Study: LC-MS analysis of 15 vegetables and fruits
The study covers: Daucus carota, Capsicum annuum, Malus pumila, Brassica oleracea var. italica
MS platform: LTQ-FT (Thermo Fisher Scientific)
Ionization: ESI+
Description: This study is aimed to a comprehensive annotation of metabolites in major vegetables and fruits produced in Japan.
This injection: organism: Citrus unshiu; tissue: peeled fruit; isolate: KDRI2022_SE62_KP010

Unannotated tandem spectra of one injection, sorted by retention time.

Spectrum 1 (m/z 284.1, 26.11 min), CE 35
[
104.9 | 7
151.9 | 9
162.9 | 6
168.9 | 5
180.0 | 6
266.2 | 16
266.9 | 100
]

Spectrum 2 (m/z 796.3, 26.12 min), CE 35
[
322.7 | 30
401.5 | 36
437.2 | 23
439.1 | 31
496.1 | 34
497.0 | 41
627.7 | 53
628.8 | 42
646.0 | 50
697.9 | 42
699.9 | 42
741.7 | 29
751.4 | 52
760.6 | 100
]

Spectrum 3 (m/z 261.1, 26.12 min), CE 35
[
86.0 | 17
129.9 | 7
147.9 | 100
215.1 | 4
243.0 | 18
]

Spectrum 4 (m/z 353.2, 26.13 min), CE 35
[
148.0 | 12
160.0 | 53
191.0 | 62
203.0 | 3
310.1 | 58
322.1 | 100
335.3 | 5
]

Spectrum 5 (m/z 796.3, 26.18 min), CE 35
[
247.2 | 59
307.0 | 44
363.5 | 50
365.2 | 86
454.9 | 66
484.8 | 64
496.7 | 78
532.6 | 42
597.4 | 67
667.2 | 46
677.4 | 87
724.1 | 100
759.9 | 62
761.1 | 45
]

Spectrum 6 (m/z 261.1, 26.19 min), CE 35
[
86.0 | 16
129.9 | 6
147.9 | 100
215.2 | 4
243.0 | 21
]

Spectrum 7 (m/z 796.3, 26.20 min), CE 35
[
400.4 | 43
436.2 | 24
439.6 | 36
495.1 | 83
519.2 | 54
559.3 | 57
613.9 | 100
633.9 | 67
664.4 | 50
668.5 | 26
682.7 | 24
706.5 | 74
779.3 | 53
781.7 | 42
]

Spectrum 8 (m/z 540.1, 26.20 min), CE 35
[
233.1 | 4
308.1 | 13
336.0 | 35
393.2 | 4
411.2 | 100
465.2 | 14
522.2 | 9
]

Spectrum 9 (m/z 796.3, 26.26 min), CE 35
[
339.8 | 49
449.3 | 64
460.7 | 95
496.5 | 88
536.6 | 38
570.3 | 38
571.0 | 48
610.7 | 62
628.7 | 97
649.6 | 48
655.0 | 100
760.4 | 98
773.3 | 80
777.6 | 45
]

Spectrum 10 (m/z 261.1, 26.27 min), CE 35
[
85.9 | 17
129.9 | 5
147.9 | 100
215.0 | 4
243.1 | 22
]

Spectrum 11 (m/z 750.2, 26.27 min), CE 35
[
227.1 | 17
239.2 | 17
251.4 | 34
395.2 | 65
467.9 | 23
477.0 | 39
587.2 | 30
603.3 | 100
616.4 | 32
617.2 | 25
664.2 | 22
674.3 | 42
720.3 | 60
720.9 | 27
]

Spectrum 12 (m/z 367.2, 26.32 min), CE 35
[
160.0 | 4
205.0 | 13
322.2 | 100
]

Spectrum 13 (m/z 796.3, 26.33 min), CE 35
[
255.2 | 32
307.0 | 30
400.0 | 27
439.4 | 57
461.5 | 58
504.7 | 56
536.8 | 48
569.3 | 100
609.6 | 53
634.3 | 48
667.6 | 32
720.8 | 74
756.9 | 50
759.7 | 24
]

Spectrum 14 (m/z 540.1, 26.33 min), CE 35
[
179.0 | 3
233.1 | 4
308.1 | 10
318.1 | 4
336.1 | 35
393.2 | 5
411.1 | 100
465.2 | 16
522.1 | 10
]

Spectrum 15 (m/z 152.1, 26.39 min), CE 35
[
120.9 | 100
]

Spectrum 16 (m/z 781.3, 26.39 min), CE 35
[
285.1 | 27
358.4 | 23
540.0 | 52
589.4 | 77
617.4 | 29
648.3 | 83
688.5 | 50
714.3 | 100
744.9 | 85
747.4 | 37
751.8 | 35
762.4 | 50
763.4 | 97
764.5 | 66
]

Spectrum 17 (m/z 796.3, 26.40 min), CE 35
[
308.1 | 35
337.3 | 42
403.8 | 77
488.5 | 36
535.8 | 70
543.5 | 46
564.3 | 47
571.8 | 44
617.1 | 70
629.7 | 48
634.9 | 58
664.3 | 68
716.7 | 67
774.0 | 100
]

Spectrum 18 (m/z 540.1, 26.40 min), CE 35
[
233.1 | 4
308.1 | 11
318.0 | 3
336.2 | 32
393.2 | 5
411.1 | 100
465.2 | 13
522.2 | 8
]

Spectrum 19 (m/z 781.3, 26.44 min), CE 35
[
458.2 | 10
473.2 | 12
537.4 | 9
541.0 | 21
548.6 | 10
559.2 | 18
567.4 | 18
592.8 | 9
599.3 | 15
601.5 | 13
648.3 | 100
649.4 | 34
762.4 | 20
763.4 | 51
]

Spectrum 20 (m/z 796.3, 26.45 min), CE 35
[
398.0 | 37
496.9 | 37
533.3 | 78
535.1 | 34
554.5 | 33
571.2 | 100
617.8 | 38
628.5 | 68
629.5 | 41
634.4 | 63
649.0 | 58
666.3 | 93
762.7 | 90
780.2 | 40
]

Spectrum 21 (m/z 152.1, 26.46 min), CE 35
[
120.9 | 100
]

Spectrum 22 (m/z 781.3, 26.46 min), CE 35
[
327.0 | 24
446.7 | 30
455.9 | 59
516.9 | 23
533.5 | 24
535.2 | 42
549.0 | 45
565.5 | 35
601.9 | 39
649.4 | 34
684.6 | 32
689.5 | 54
746.4 | 97
765.5 | 100
]

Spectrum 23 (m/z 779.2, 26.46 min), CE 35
[
434.6 | 28
527.3 | 17
544.3 | 27
580.8 | 25
607.4 | 27
641.3 | 36
645.5 | 22
647.5 | 79
656.5 | 33
659.4 | 83
691.9 | 27
713.4 | 100
761.4 | 37
762.5 | 18
]

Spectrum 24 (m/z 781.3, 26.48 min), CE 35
[
311.3 | 18
324.6 | 34
370.0 | 20
386.3 | 17
540.2 | 54
580.3 | 18
600.6 | 41
605.5 | 18
648.4 | 44
661.6 | 21
675.0 | 34
715.0 | 81
762.6 | 100
763.5 | 68
]

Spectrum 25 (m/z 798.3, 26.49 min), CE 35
[
275.0 | 24
360.0 | 17
366.1 | 40
431.5 | 35
456.6 | 39
546.2 | 17
564.9 | 49
572.0 | 99
617.4 | 21
627.1 | 14
637.2 | 41
744.1 | 48
779.6 | 41
780.5 | 100
]

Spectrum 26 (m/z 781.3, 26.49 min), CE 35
[
243.0 | 18
542.2 | 66
546.5 | 22
608.9 | 32
620.2 | 25
631.8 | 29
649.6 | 20
651.4 | 68
677.4 | 18
692.3 | 65
702.6 | 72
727.6 | 18
763.7 | 46
765.0 | 100
]

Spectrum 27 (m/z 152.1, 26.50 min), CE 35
[
120.9 | 100
]

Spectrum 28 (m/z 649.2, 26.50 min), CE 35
[
284.8 | 35
325.2 | 65
379.6 | 36
396.1 | 30
457.3 | 57
498.5 | 35
516.6 | 29
517.2 | 50
520.2 | 33
574.7 | 57
627.5 | 39
630.4 | 100
631.2 | 30
631.8 | 29
]

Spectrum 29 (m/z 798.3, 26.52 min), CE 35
[
268.3 | 18
371.2 | 25
429.4 | 23
430.3 | 27
431.5 | 20
497.6 | 18
562.3 | 44
630.0 | 26
635.0 | 20
636.1 | 18
654.4 | 14
666.4 | 33
717.1 | 54
723.0 | 100
]

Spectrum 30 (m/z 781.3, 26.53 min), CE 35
[
381.6 | 17
386.4 | 27
436.2 | 11
485.1 | 10
524.2 | 14
537.5 | 15
539.8 | 10
588.1 | 11
608.3 | 19
620.5 | 100
635.5 | 14
650.2 | 44
746.5 | 13
764.4 | 37
]

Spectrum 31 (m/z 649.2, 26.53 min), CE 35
[
326.8 | 25
396.4 | 26
457.0 | 56
459.0 | 22
487.4 | 25
508.2 | 53
516.3 | 30
517.1 | 49
520.3 | 61
534.4 | 24
544.4 | 32
552.7 | 20
612.6 | 28
630.8 | 100
]

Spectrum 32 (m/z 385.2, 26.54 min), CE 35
[
121.0 | 20
152.0 | 100
234.2 | 6
253.1 | 9
270.2 | 9
288.2 | 6
325.3 | 11
326.1 | 5
349.2 | 6
366.5 | 6
367.1 | 20
368.2 | 11
375.8 | 10
376.8 | 6
]

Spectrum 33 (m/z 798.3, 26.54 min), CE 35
[
289.2 | 20
409.4 | 25
411.2 | 26
432.3 | 18
433.1 | 19
548.0 | 24
562.4 | 27
567.3 | 21
592.1 | 21
593.5 | 22
629.0 | 44
638.0 | 100
694.5 | 37
763.6 | 24
]

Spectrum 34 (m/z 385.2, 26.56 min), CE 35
[
121.0 | 10
152.0 | 100
222.9 | 3
234.1 | 6
253.2 | 4
270.2 | 5
294.9 | 4
325.2 | 6
349.2 | 3
367.2 | 25
368.2 | 7
376.0 | 8
376.9 | 5
378.7 | 6
]

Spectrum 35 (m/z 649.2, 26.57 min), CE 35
[
285.0 | 36
326.4 | 51
390.1 | 34
431.3 | 43
457.2 | 36
475.1 | 32
479.4 | 29
508.3 | 95
516.3 | 47
520.3 | 100
605.0 | 28
630.7 | 98
631.4 | 97
632.3 | 39
]

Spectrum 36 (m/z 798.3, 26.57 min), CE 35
[
285.3 | 24
401.5 | 23
408.1 | 14
475.8 | 14
476.5 | 62
579.4 | 31
609.6 | 33
657.9 | 73
667.3 | 100
694.7 | 14
717.9 | 40
736.7 | 17
768.3 | 18
781.4 | 39
]

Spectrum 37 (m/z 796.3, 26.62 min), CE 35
[
364.8 | 84
397.2 | 41
438.9 | 68
496.2 | 47
597.3 | 38
628.4 | 36
666.4 | 47
679.7 | 40
698.4 | 75
724.6 | 36
731.5 | 48
758.7 | 36
760.5 | 100
761.2 | 75
]

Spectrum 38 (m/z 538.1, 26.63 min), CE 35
[
231.1 | 5
306.0 | 12
317.1 | 4
334.0 | 100
409.1 | 73
520.2 | 10
]

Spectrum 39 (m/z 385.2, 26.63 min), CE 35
[
121.0 | 19
152.1 | 100
158.1 | 9
213.0 | 6
234.1 | 8
253.1 | 14
254.1 | 9
270.2 | 16
288.2 | 11
294.9 | 14
367.1 | 48
368.2 | 18
376.0 | 15
376.9 | 11
]

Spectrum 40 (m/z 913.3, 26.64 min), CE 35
[
411.7 | 4
648.6 | 9
714.2 | 25
732.7 | 13
780.5 | 70
781.5 | 8
782.3 | 3
846.6 | 100
847.5 | 7
859.1 | 4
894.7 | 8
]

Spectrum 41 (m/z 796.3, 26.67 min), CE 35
[
348.4 | 9
416.3 | 8
478.1 | 10
560.0 | 43
568.5 | 18
570.7 | 8
604.1 | 14
628.9 | 11
663.0 | 9
680.6 | 9
705.6 | 19
760.5 | 100
761.1 | 11
777.9 | 23
]

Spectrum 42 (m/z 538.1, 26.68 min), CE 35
[
231.0 | 6
306.0 | 12
317.1 | 6
334.0 | 100
409.1 | 70
520.3 | 12
]

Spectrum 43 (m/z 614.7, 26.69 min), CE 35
[
259.1 | 16
272.1 | 13
293.9 | 12
341.3 | 13
355.2 | 18
434.0 | 30
452.5 | 13
485.2 | 100
554.6 | 13
566.3 | 21
579.5 | 12
582.1 | 18
596.2 | 30
597.4 | 41
]

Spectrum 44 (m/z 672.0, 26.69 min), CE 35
[
267.3 | 22
282.1 | 39
319.4 | 23
411.0 | 22
427.3 | 28
457.3 | 31
472.4 | 33
474.4 | 29
480.0 | 21
519.1 | 22
536.1 | 23
635.3 | 26
653.3 | 83
654.4 | 100
]

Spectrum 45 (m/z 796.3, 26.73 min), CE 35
[
307.0 | 44
364.8 | 45
500.4 | 76
535.0 | 57
537.4 | 99
599.2 | 54
628.7 | 60
634.0 | 100
645.7 | 75
660.5 | 68
743.1 | 42
760.1 | 63
777.9 | 53
778.8 | 65
]

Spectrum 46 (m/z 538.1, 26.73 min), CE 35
[
231.1 | 4
306.1 | 13
317.0 | 5
334.1 | 100
409.1 | 73
520.1 | 13
]

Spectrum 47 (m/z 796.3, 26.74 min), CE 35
[
273.0 | 23
428.2 | 32
538.1 | 45
567.1 | 31
605.0 | 46
628.7 | 56
689.2 | 34
717.5 | 27
748.8 | 100
760.3 | 24
762.2 | 28
778.5 | 34
779.2 | 30
788.0 | 56
]

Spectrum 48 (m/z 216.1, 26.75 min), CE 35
[
126.0 | 27
198.0 | 100
210.1 | 3
]

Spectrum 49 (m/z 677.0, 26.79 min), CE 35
[
287.2 | 21
447.1 | 18
448.1 | 17
474.5 | 17
505.6 | 20
512.4 | 17
515.1 | 68
580.5 | 21
590.0 | 17
623.8 | 20
632.9 | 20
639.0 | 17
658.5 | 100
659.4 | 29
]

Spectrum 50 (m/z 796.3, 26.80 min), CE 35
[
365.0 | 26
398.3 | 30
457.4 | 17
464.5 | 23
610.4 | 16
628.3 | 49
629.0 | 26
656.3 | 16
682.4 | 66
686.4 | 23
704.9 | 37
750.9 | 30
761.6 | 100
779.2 | 60
]

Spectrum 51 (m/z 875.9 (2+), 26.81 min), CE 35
[
611.9 | 10
677.9 | 55
699.0 | 4
744.0 | 100
810.1 | 85
1142.6 | 3
1274.4 | 3
1354.8 | 7
1486.8 | 4
1538.6 | 5
]

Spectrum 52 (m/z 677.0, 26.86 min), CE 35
[
335.2 | 57
346.2 | 78
374.1 | 67
429.5 | 34
443.4 | 35
457.3 | 40
513.9 | 52
560.4 | 34
580.6 | 54
623.2 | 48
633.4 | 39
658.6 | 100
659.5 | 82
664.5 | 74
]

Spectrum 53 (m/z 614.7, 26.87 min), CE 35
[
323.2 | 21
334.4 | 25
345.3 | 26
441.2 | 23
452.2 | 45
482.4 | 44
485.3 | 28
486.9 | 37
539.1 | 27
569.6 | 21
578.1 | 42
596.3 | 100
597.3 | 29
605.5 | 49
]

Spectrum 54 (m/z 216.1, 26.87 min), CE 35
[
125.9 | 26
198.1 | 100
]

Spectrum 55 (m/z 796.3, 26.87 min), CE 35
[
292.1 | 38
342.8 | 43
455.0 | 37
515.7 | 41
518.9 | 77
558.2 | 100
575.7 | 38
599.5 | 45
640.9 | 41
679.1 | 37
720.9 | 49
742.3 | 59
759.8 | 45
779.7 | 80
]

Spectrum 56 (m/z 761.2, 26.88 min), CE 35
[
307.2 | 40
439.1 | 74
442.0 | 26
461.4 | 63
506.7 | 28
559.2 | 100
560.6 | 54
590.3 | 89
610.4 | 54
629.1 | 52
657.5 | 27
715.6 | 30
717.2 | 100
742.4 | 65
]

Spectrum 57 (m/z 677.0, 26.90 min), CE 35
[
373.0 | 37
374.2 | 36
503.2 | 37
505.4 | 41
515.1 | 48
530.3 | 34
574.4 | 34
583.7 | 67
595.7 | 37
641.5 | 59
647.0 | 86
658.4 | 100
659.5 | 31
666.1 | 32
]

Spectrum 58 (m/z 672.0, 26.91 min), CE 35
[
449.6 | 38
470.6 | 45
472.3 | 23
480.3 | 30
508.9 | 23
522.0 | 45
525.4 | 29
526.5 | 21
538.9 | 39
552.2 | 42
556.2 | 26
563.2 | 25
653.3 | 38
654.4 | 100
]

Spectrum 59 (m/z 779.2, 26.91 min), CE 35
[
370.9 | 17
524.0 | 18
550.6 | 22
641.3 | 43
647.3 | 26
648.0 | 16
659.3 | 74
673.5 | 25
691.1 | 37
707.2 | 18
713.8 | 59
714.7 | 27
760.5 | 61
761.5 | 100
]

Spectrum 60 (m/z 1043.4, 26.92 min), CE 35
[
647.4 | 11
686.3 | 3
695.4 | 3
713.4 | 28
752.4 | 3
761.6 | 7
779.4 | 57
845.5 | 67
911.4 | 100
977.5 | 72
]

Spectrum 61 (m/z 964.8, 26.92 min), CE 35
[
450.5 | 45
518.3 | 30
604.0 | 41
667.9 | 52
698.0 | 19
719.3 | 79
773.4 | 59
799.2 | 49
814.1 | 100
831.9 | 45
832.6 | 19
875.1 | 60
903.6 | 36
946.2 | 43
]

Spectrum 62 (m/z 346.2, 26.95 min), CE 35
[
130.0 | 3
148.0 | 30
171.1 | 22
184.1 | 3
199.0 | 100
328.1 | 15
337.0 | 6
]

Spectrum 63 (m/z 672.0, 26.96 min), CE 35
[
280.2 | 43
346.1 | 37
471.3 | 52
491.6 | 36
509.4 | 72
526.0 | 70
540.3 | 43
568.4 | 78
610.3 | 47
628.1 | 78
641.0 | 44
653.4 | 100
654.1 | 43
662.9 | 87
]

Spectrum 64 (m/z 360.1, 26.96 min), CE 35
[
196.1 | 5
198.0 | 7
223.2 | 7
270.2 | 8
285.1 | 48
300.4 | 7
312.0 | 5
324.3 | 20
325.1 | 6
332.2 | 33
342.1 | 67
343.2 | 13
350.9 | 100
353.6 | 7
]

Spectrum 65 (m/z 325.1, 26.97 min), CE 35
[
212.1 | 4
268.1 | 100
269.1 | 18
288.9 | 4
307.2 | 3
]

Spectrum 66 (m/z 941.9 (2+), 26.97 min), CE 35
[
611.9 | 9
677.9 | 38
744.0 | 79
744.7 | 5
809.9 | 98
810.5 | 10
876.1 | 100
1142.7 | 4
1274.5 | 4
1354.6 | 8
]

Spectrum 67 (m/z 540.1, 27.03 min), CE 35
[
233.0 | 3
308.1 | 11
336.1 | 31
393.2 | 4
411.1 | 100
465.1 | 15
522.1 | 9
]

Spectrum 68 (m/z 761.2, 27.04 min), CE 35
[
419.2 | 35
459.2 | 30
478.1 | 44
542.7 | 35
555.5 | 49
560.4 | 29
581.0 | 28
599.4 | 100
629.1 | 34
632.5 | 47
641.3 | 53
667.3 | 43
742.3 | 43
743.5 | 72
]

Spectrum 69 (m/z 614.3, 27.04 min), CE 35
[
307.5 | 23
414.6 | 28
434.1 | 33
443.1 | 46
452.3 | 60
482.2 | 80
485.2 | 38
523.8 | 40
547.7 | 64
554.4 | 30
596.2 | 80
597.4 | 100
604.7 | 67
605.5 | 96
]

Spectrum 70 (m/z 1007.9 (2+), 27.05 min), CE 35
[
611.9 | 9
677.9 | 38
678.5 | 4
725.9 | 4
743.9 | 56
809.9 | 81
810.5 | 5
876.0 | 100
941.9 | 66
942.5 | 10
1354.6 | 6
1406.6 | 4
1486.7 | 6
1618.9 | 10
]

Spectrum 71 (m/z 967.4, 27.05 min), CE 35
[
614.1 | 19
902.4 | 100
905.7 | 22
921.0 | 21
]

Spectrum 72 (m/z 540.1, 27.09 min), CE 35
[
233.0 | 5
308.2 | 11
336.1 | 32
393.1 | 3
411.1 | 100
465.1 | 14
522.1 | 10
]

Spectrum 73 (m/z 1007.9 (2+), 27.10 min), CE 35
[
611.9 | 8
677.9 | 29
743.9 | 53
809.9 | 68
876.0 | 100
942.0 | 69
1354.6 | 5
1486.7 | 5
1618.7 | 4
1803.0 | 3
]

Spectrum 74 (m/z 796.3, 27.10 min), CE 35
[
459.8 | 31
496.5 | 78
570.6 | 39
597.5 | 50
598.2 | 54
621.3 | 43
629.0 | 51
705.4 | 100
736.5 | 30
742.5 | 31
747.4 | 53
752.3 | 57
769.8 | 95
778.2 | 83
]

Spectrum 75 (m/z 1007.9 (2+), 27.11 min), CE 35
[
612.0 | 7
660.0 | 4
678.0 | 33
743.9 | 28
744.5 | 14
810.1 | 61
876.1 | 100
942.1 | 64
1354.7 | 3
1486.6 | 3
]

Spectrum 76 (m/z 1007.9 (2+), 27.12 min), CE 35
[
612.1 | 9
660.1 | 4
677.9 | 22
678.6 | 16
744.1 | 60
745.0 | 6
810.0 | 42
810.6 | 42
876.2 | 100
877.0 | 18
942.2 | 80
943.0 | 17
1619.7 | 3
]

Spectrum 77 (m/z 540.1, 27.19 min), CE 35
[
233.0 | 5
308.1 | 11
336.1 | 30
393.1 | 4
411.1 | 100
465.2 | 14
522.2 | 8
]

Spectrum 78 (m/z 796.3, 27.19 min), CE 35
[
403.3 | 26
544.0 | 35
572.3 | 37
589.9 | 37
604.2 | 39
622.3 | 40
628.7 | 35
634.3 | 53
663.4 | 60
730.9 | 33
777.8 | 100
778.6 | 43
781.7 | 65
787.0 | 26
]

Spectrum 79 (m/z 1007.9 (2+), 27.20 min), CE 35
[
612.0 | 9
678.0 | 35
744.1 | 56
810.1 | 78
849.2 | 3
876.2 | 100
942.2 | 86
1354.6 | 3
1487.7 | 4
]

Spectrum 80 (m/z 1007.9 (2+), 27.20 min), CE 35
[
611.8 | 8
660.0 | 4
677.9 | 37
717.0 | 4
743.9 | 60
744.7 | 4
792.0 | 4
809.9 | 53
876.0 | 100
941.9 | 69
942.6 | 7
1406.5 | 5
1618.9 | 6
1750.7 | 5
]

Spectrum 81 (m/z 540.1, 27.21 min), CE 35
[
234.1 | 3
308.1 | 7
309.1 | 5
336.1 | 21
337.2 | 33
411.1 | 39
412.2 | 100
448.3 | 3
465.2 | 4
466.2 | 17
523.2 | 13
]

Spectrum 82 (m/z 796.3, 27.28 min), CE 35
[
342.6 | 38
454.2 | 51
495.4 | 30
497.4 | 60
527.3 | 43
535.2 | 34
624.3 | 34
632.4 | 41
649.9 | 33
663.8 | 100
729.5 | 48
730.6 | 46
745.7 | 41
760.4 | 43
]

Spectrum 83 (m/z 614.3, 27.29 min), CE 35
[
312.4 | 40
343.4 | 89
477.0 | 44
482.3 | 72
499.3 | 46
529.0 | 53
538.9 | 39
554.2 | 49
578.5 | 60
591.9 | 53
595.5 | 100
596.5 | 75
597.4 | 96
602.2 | 43
]

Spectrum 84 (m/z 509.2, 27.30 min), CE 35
[
160.1 | 71
190.0 | 48
191.0 | 48
214.0 | 37
280.1 | 27
298.2 | 28
424.2 | 29
430.3 | 41
442.3 | 34
448.3 | 100
460.2 | 60
466.1 | 54
478.3 | 52
491.3 | 25
]

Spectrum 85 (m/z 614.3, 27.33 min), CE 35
[
383.3 | 14
416.2 | 12
424.7 | 14
452.3 | 35
485.5 | 13
525.8 | 16
529.0 | 70
533.8 | 12
550.5 | 31
578.1 | 15
596.2 | 100
597.3 | 24
600.0 | 15
605.5 | 22
]

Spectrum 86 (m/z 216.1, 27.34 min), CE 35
[
117.0 | 3
125.9 | 26
198.0 | 100
]

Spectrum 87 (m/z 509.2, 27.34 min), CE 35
[
160.1 | 51
190.0 | 55
191.1 | 42
214.1 | 23
238.1 | 29
280.1 | 38
298.2 | 28
424.2 | 27
430.3 | 43
442.2 | 44
448.2 | 100
460.3 | 66
466.1 | 55
478.3 | 41
]

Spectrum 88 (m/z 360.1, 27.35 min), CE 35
[
130.0 | 25
147.0 | 64
154.1 | 34
197.9 | 90
300.4 | 16
312.1 | 20
314.1 | 21
325.0 | 30
332.2 | 59
341.6 | 31
342.3 | 100
343.0 | 20
350.7 | 24
351.6 | 44
]

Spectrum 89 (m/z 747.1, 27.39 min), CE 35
[
313.2 | 37
473.2 | 42
522.6 | 52
530.5 | 45
556.7 | 78
585.4 | 60
614.0 | 79
615.2 | 53
655.5 | 63
671.4 | 100
682.7 | 69
716.5 | 63
728.3 | 49
729.6 | 83
]

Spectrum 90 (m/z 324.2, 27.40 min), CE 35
[
212.0 | 3
235.0 | 5
268.2 | 100
306.1 | 5
315.0 | 4
]

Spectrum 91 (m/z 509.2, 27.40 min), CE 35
[
160.0 | 51
190.0 | 46
191.1 | 36
238.1 | 29
280.2 | 35
298.2 | 25
301.1 | 23
424.3 | 33
430.2 | 45
442.3 | 57
448.2 | 100
460.3 | 47
466.2 | 54
478.3 | 44
]
